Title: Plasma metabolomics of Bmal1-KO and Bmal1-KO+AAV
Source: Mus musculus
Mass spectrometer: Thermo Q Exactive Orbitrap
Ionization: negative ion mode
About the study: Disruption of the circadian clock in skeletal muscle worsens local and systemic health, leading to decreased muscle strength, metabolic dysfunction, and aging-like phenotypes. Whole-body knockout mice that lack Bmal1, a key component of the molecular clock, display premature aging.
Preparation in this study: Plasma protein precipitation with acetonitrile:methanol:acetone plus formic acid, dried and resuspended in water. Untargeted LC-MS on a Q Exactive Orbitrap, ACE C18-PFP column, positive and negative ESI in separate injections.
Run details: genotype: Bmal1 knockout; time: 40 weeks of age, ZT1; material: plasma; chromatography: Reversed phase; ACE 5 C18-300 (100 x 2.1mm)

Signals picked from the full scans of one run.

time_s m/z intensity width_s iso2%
131 182.991 7.9e5 4 1
131 160.842 5.3e5 3 92
131 71.013 2.1e5 5 -
131 164.836 1.5e5 3 11
131 172.962 1.4e5 4 -
132 284.125 1.4e5 4 -
132 252.996 1.1e5 4 -
132 227.017 1.0e5 4 -
132 129.019 4.1e5 4 -
133 208.072 9.3e4 3 -
133 173.082 1.1e5 3 -
134 241.033 1.8e5 3 -
135 215.054 6.3e5 4 1
135 283.042 1.0e5 3 -
135 96.969 1.8e5 20 -
135 247.962 8.5e4 4 -
136 297.056 5.4e5 3 -
136 261.006 1.8e5 3 12
136 173.031 9.1e4 5 -
136 160.998 7.5e5 5 32
136 202.965 3.2e5 4 -
136 187.001 1.5e5 6 -
136 359.027 1.0e5 3 -
136 349.081 9.8e4 3 -
136 291.039 5.1e5 3 8
136 259.998 2.4e5 4 -
136 188.017 2.2e5 4 -
136 217.020 1.2e5 6 -
136 365.043 8.9e4 3 -
136 300.985 8.6e4 6 -
136 283.103 1.9e5 4 -
136 275.062 1.8e5 3 17
137 215.073 7.5e5 3 -
137 239.015 4.2e5 6 -
137 323.134 3.3e5 3 -
137 245.043 2.6e5 4 -
137 214.077 2.0e5 3 -
137 232.998 4.5e5 6 -
137 312.109 2.9e5 4 -
137 207.087 9.7e4 3 -
137 255.064 1.1e5 4 -
137 350.181 1.3e5 3 -
138 193.010 8.8e4 6 -
138 265.092 7.8e5 4 -
138 333.051 2.0e5 3 -
138 287.046 9.2e4 3 -
138 276.103 2.3e5 3 -
138 119.035 1.2e5 7 -
138 418.140 1.1e5 3 -
138 180.016 1.1e5 3 -
138 389.187 7.2e5 3 3
138 304.098 4.9e5 3 -
138 256.116 4.5e5 4 -
138 283.164 2.4e5 4 -
138 324.104 9.6e4 3 -
138 310.150 8.9e4 5 -
139 145.050 5.8e5 4 -
139 258.092 3.2e5 3 -
139 318.087 1.2e5 3 -
139 213.038 1.0e5 4 -
139 219.009 3.5e5 3 -
139 191.013 3.1e5 3 -
139 160.061 1.6e5 3 -
139 576.282 3.0e5 4 7
139 491.193 1.5e5 4 -
139 445.187 1.2e5 4 -
139 202.072 1.1e5 4 -
139 547.328 7.4e5 4 7
139 361.106 1.9e5 4 15
139 165.022 1.2e5 3 -
140 357.177 1.4e5 4 -
140 248.960 1.0e5 5 -
140 188.046 9.1e4 3 -
140 276.017 3.0e5 5 -
140 266.062 2.9e5 5 -
140 128.072 1.4e5 5 -
140 145.014 1.1e5 4 -
140 360.098 9.1e4 4 -
140 272.088 7.8e5 4 3
140 462.240 5.3e5 3 5
140 226.083 5.2e5 4 3
140 180.973 2.1e5 5 -
140 244.067 1.7e5 5 12
140 260.045 3.2e5 4 -
140 262.060 2.3e5 4 26
140 181.012 1.1e5 18 -
141 377.151 1.9e5 3 -
141 242.101 9.1e4 6 -
141 169.050 2.2e5 3 -
141 151.040 1.7e5 4 -
142 216.099 5.7e5 4 -
142 201.038 1.7e5 3 -
142 198.038 5.9e5 3 -
142 283.127 1.0e5 3 -
142 242.064 1.3e5 2 -
143 215.054 3.6e5 4 -
143 266.025 1.0e5 2 -
143 283.090 1.3e5 2 -
143 330.130 1.3e5 2 -
143 259.079 1.0e5 2 -
